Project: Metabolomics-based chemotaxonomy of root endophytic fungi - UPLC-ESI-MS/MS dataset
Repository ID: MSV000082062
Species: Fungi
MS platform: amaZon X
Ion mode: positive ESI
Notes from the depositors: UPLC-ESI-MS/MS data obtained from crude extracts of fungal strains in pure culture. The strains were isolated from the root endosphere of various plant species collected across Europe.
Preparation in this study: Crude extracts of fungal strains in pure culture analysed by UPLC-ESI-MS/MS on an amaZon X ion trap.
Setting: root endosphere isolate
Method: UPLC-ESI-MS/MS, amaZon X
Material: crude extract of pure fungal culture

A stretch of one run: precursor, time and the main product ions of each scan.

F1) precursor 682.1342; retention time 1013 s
No. & M/Z & Relative \\
1 & 233.1387 & 100 \\
2 & 251.1484 & 39 \\
3 & 291.1201 & 75 \\
4 & 425.2857 & 66 \\
5 & 431.7730 & 39 \\
6 & 541.3423 & 50 \\
7 & 599.1825 & 43 \\
8 & 657.1382 & 39 \\
9 & 657.3948 & 45 \\
10 & 672.4073 & 57 \\

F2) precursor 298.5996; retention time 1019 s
No. & M/Z & Relative \\
1 & 133.0761 & 37 \\
2 & 188.8965 & 37 \\
3 & 195.0064 & 54 \\
4 & 209.0671 & 60 \\
5 & 218.1156 & 71 \\
6 & 228.9902 & 31 \\
7 & 270.2718 & 33 \\
8 & 279.0840 & 100 \\
9 & 279.2520 & 41 \\
10 & 281.0519 & 37 \\

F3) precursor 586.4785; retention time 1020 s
No. & M/Z & Relative \\
1 & 281.3043 & 3 \\
2 & 474.2815 & 74 \\
3 & 475.3073 & 36 \\
4 & 476.3121 & 5 \\
5 & 530.3353 & 100 \\
6 & 531.2963 & 27 \\

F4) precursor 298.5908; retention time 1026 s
No. & M/Z & Relative \\
1 & 166.9599 & 26 \\
2 & 169.1780 & 33 \\
3 & 236.8792 & 29 \\
4 & 238.0842 & 27 \\
5 & 257.2410 & 34 \\
6 & 263.0869 & 27 \\
7 & 270.2971 & 66 \\
8 & 271.2718 & 36 \\
9 & 279.1502 & 100 \\
10 & 281.2369 & 56 \\

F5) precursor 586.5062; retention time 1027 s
No. & M/Z & Relative \\
1 & 281.2981 & 15 \\
2 & 371.1925 & 20 \\
3 & 372.2325 & 10 \\
4 & 474.3054 & 75 \\
5 & 475.3076 & 24 \\
6 & 530.3441 & 100 \\
7 & 531.3796 & 24 \\
8 & 567.3453 & 10 \\
9 & 568.3016 & 9 \\
10 & 569.3173 & 7 \\

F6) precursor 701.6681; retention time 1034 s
No. & M/Z & Relative \\
1 & 271.0450 & 43 \\
2 & 298.8540 & 44 \\
3 & 311.2408 & 52 \\
4 & 407.1712 & 71 \\
5 & 425.2710 & 42 \\
6 & 503.2426 & 100 \\
7 & 614.2024 & 42 \\
8 & 656.2725 & 76 \\
9 & 679.3643 & 50 \\
10 & 685.3268 & 45 \\

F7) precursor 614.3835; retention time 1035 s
No. & M/Z & Relative \\
1 & 281.2681 & 10 \\
2 & 309.2109 & 17 \\
3 & 356.0238 & 17 \\
4 & 357.0055 & 19 \\
5 & 358.0248 & 23 \\
6 & 415.1920 & 100 \\
7 & 595.3996 & 15 \\
8 & 597.2950 & 84 \\
9 & 598.0909 & 13 \\
10 & 598.3557 & 9 \\

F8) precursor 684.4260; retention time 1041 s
No. & M/Z & Relative \\
1 & 268.9609 & 4 \\
2 & 285.0372 & 3 \\
3 & 355.0322 & 20 \\
4 & 356.0441 & 4 \\
5 & 358.9829 & 6 \\
6 & 359.8780 & 4 \\
7 & 429.0383 & 100 \\
8 & 429.9940 & 27 \\
9 & 431.0068 & 7 \\
10 & 666.6213 & 3 \\

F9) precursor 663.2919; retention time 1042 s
No. & M/Z & Relative \\
1 & 495.2492 & 37 \\
2 & 496.2669 & 20 \\
3 & 551.2982 & 88 \\
4 & 551.9341 & 5 \\
5 & 552.2446 & 30 \\
6 & 607.3180 & 100 \\
7 & 608.2700 & 29 \\

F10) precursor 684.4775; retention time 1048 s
No. & M/Z & Relative \\
1 & 268.9667 & 5 \\
2 & 324.9211 & 3 \\
3 & 355.0530 & 21 \\
4 & 356.1526 & 5 \\
5 & 358.9444 & 7 \\
6 & 359.9572 & 4 \\
7 & 429.0302 & 100 \\
8 & 430.0558 & 26 \\
9 & 430.9556 & 9 \\

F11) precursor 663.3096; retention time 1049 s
No. & M/Z & Relative \\
1 & 269.2343 & 3 \\
2 & 495.2655 & 36 \\
3 & 496.2340 & 20 \\
4 & 543.3208 & 3 \\
5 & 551.2900 & 99 \\
6 & 552.2797 & 37 \\
7 & 607.3099 & 100 \\
8 & 608.2823 & 29 \\

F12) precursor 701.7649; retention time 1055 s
No. & M/Z & Relative \\
1 & 367.1484 & 65 \\
2 & 444.0547 & 70 \\
3 & 445.1930 & 75 \\
4 & 482.7727 & 83 \\
5 & 503.1922 & 100 \\
6 & 542.1472 & 65 \\
7 & 570.2347 & 81 \\
8 & 597.5535 & 67 \\
9 & 657.2424 & 80 \\
10 & 674.2851 & 77 \\

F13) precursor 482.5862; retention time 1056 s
No. & M/Z & Relative \\
1 & 283.1582 & 57 \\
2 & 284.1360 & 7 \\
3 & 464.2916 & 7 \\
4 & 465.2983 & 100 \\
5 & 466.3081 & 21 \\
6 & 469.4129 & 3 \\

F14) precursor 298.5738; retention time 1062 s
No. & M/Z & Relative \\
1 & 100.1395 & 49 \\
2 & 147.1777 & 53 \\
3 & 158.1780 & 52 \\
4 & 223.7405 & 98 \\
5 & 241.2425 & 65 \\
6 & 243.9569 & 56 \\
7 & 250.7909 & 94 \\
8 & 252.8215 & 100 \\
9 & 253.1429 & 69 \\
10 & 256.7095 & 72 \\

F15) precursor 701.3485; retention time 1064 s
No. & M/Z & Relative \\
1 & 232.8368 & 54 \\
2 & 233.2358 & 54 \\
3 & 309.2079 & 47 \\
4 & 369.4471 & 54 \\
5 & 425.3561 & 47 \\
6 & 503.2270 & 45 \\
7 & 682.3239 & 89 \\
8 & 683.5320 & 100 \\
9 & 684.4384 & 50 \\
10 & 689.7585 & 52 \\

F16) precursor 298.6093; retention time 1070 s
No. & M/Z & Relative \\
1 & 175.0956 & 81 \\
2 & 241.2813 & 99 \\
3 & 255.0544 & 78 \\
4 & 263.1035 & 60 \\
5 & 268.1953 & 59 \\
6 & 270.7408 & 69 \\
7 & 282.2094 & 84 \\
8 & 292.7426 & 60 \\
9 & 294.8344 & 100 \\
10 & 297.0704 & 94 \\

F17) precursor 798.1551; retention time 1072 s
No. & M/Z & Relative \\
1 & 513.3192 & 83 \\
2 & 515.3508 & 100 \\
3 & 541.3909 & 53 \\
4 & 732.4399 & 58 \\
5 & 733.5132 & 44 \\
6 & 751.4316 & 46 \\
7 & 775.3713 & 58 \\
8 & 778.4521 & 45 \\
9 & 780.6304 & 74 \\
10 & 795.5040 & 68 \\

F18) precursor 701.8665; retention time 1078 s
No. & M/Z & Relative \\
1 & 309.3083 & 49 \\
2 & 503.3437 & 75 \\
3 & 561.4372 & 68 \\
4 & 562.4993 & 28 \\
5 & 655.4568 & 29 \\
6 & 681.5230 & 33 \\
7 & 682.3958 & 39 \\
8 & 683.5193 & 100 \\
9 & 685.3759 & 51 \\
10 & 689.8594 & 33 \\

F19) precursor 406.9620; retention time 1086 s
No. & M/Z & Relative \\
1 & 198.9793 & 20 \\
2 & 213.0046 & 11 \\
3 & 267.0464 & 12 \\
4 & 281.0273 & 10 \\
5 & 361.1088 & 13 \\
6 & 379.1915 & 15 \\
7 & 387.0978 & 64 \\
8 & 388.1371 & 19 \\
9 & 389.1304 & 100 \\
10 & 390.0927 & 13 \\

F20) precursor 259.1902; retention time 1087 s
No. & M/Z & Relative \\
1 & 173.9795 & 100 \\
2 & 200.2508 & 10 \\
3 & 220.8032 & 12 \\
4 & 235.8322 & 42 \\
5 & 236.8017 & 10 \\
6 & 239.0244 & 9 \\
7 & 239.9607 & 18 \\
8 & 240.1618 & 25 \\
9 & 241.8570 & 38 \\
10 & 248.0338 & 9 \\

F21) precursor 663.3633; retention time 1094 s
No. & M/Z & Relative \\
1 & 495.2944 & 28 \\
2 & 496.2419 & 18 \\
3 & 523.4551 & 10 \\
4 & 543.3026 & 91 \\
5 & 544.3771 & 24 \\
6 & 549.2595 & 10 \\
7 & 551.3098 & 75 \\
8 & 552.1903 & 25 \\
9 & 607.3237 & 100 \\
10 & 608.2659 & 30 \\

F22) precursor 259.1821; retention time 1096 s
No. & M/Z & Relative \\
1 & 125.1111 & 11 \\
2 & 173.9994 & 100 \\
3 & 187.2016 & 21 \\
4 & 212.1954 & 12 \\
5 & 213.0278 & 12 \\
6 & 230.2820 & 24 \\
7 & 235.7953 & 71 \\
8 & 240.0646 & 27 \\
9 & 241.8026 & 25 \\
10 & 255.9246 & 13 \\

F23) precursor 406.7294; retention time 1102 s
No. & M/Z & Relative \\
1 & 199.0130 & 31 \\
2 & 201.0380 & 13 \\
3 & 212.9860 & 11 \\
4 & 281.0566 & 15 \\
5 & 361.1222 & 18 \\
6 & 379.1615 & 11 \\
7 & 387.1245 & 52 \\
8 & 388.1661 & 18 \\
9 & 389.1280 & 100 \\
10 & 390.1659 & 16 \\

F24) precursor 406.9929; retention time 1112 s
No. & M/Z & Relative \\
1 & 177.1789 & 7 \\
2 & 198.9857 & 17 \\
3 & 281.0187 & 8 \\
4 & 361.1386 & 10 \\
5 & 363.2130 & 6 \\
6 & 379.2045 & 11 \\
7 & 387.1416 & 33 \\
8 & 388.1303 & 13 \\
9 & 389.1320 & 100 \\
10 & 390.1184 & 16 \\

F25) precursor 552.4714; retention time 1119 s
No. & M/Z & Relative \\
1 & 359.8918 & 11 \\
2 & 361.8725 & 100 \\
3 & 490.9653 & 17 \\
4 & 491.7963 & 14 \\
5 & 492.1057 & 16 \\
6 & 493.0243 & 14 \\
7 & 493.8483 & 12 \\
8 & 496.5202 & 11 \\
9 & 523.1620 & 18 \\
10 & 523.9523 & 14 \\

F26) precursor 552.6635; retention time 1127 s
No. & M/Z & Relative \\
1 & 361.8524 & 100 \\
2 & 362.9606 & 11 \\
3 & 489.6705 & 12 \\
4 & 491.2466 & 12 \\
5 & 492.2887 & 27 \\
6 & 492.5891 & 13 \\
7 & 494.1253 & 11 \\
8 & 523.3722 & 16 \\
9 & 523.7728 & 13 \\
10 & 552.6691 & 20 \\

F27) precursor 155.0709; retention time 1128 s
No. & M/Z & Relative \\
1 & 114.0529 & 17 \\
2 & 114.9594 & 44 \\
3 & 126.9592 & 33 \\
4 & 129.9237 & 11 \\
5 & 131.0529 & 100 \\
6 & 135.1786 & 74 \\
7 & 135.8649 & 68 \\
8 & 137.8334 & 42 \\
9 & 137.9554 & 14 \\
10 & 149.9478 & 19 \\

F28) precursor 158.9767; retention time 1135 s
No. & M/Z & Relative \\
1 & 100.9906 & 41 \\
2 & 107.1466 & 12 \\
3 & 107.8937 & 7 \\
4 & 113.1157 & 14 \\
5 & 114.9732 & 30 \\
6 & 138.9886 & 10 \\
7 & 139.9854 & 24 \\
8 & 141.8355 & 22 \\
9 & 142.0263 & 11 \\
10 & 149.8974 & 100 \\

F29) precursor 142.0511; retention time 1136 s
No. & M/Z & Relative \\
1 & 115.0433 & 6 \\
2 & 123.4298 & 100 \\

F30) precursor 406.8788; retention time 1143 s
No. & M/Z & Relative \\
1 & 198.9781 & 30 \\
2 & 201.0817 & 15 \\
3 & 213.0078 & 11 \\
4 & 281.0729 & 12 \\
5 & 361.1542 & 16 \\
6 & 379.1708 & 11 \\
7 & 387.1324 & 51 \\
8 & 388.1289 & 12 \\
9 & 389.1184 & 100 \\
10 & 390.1046 & 25 \\
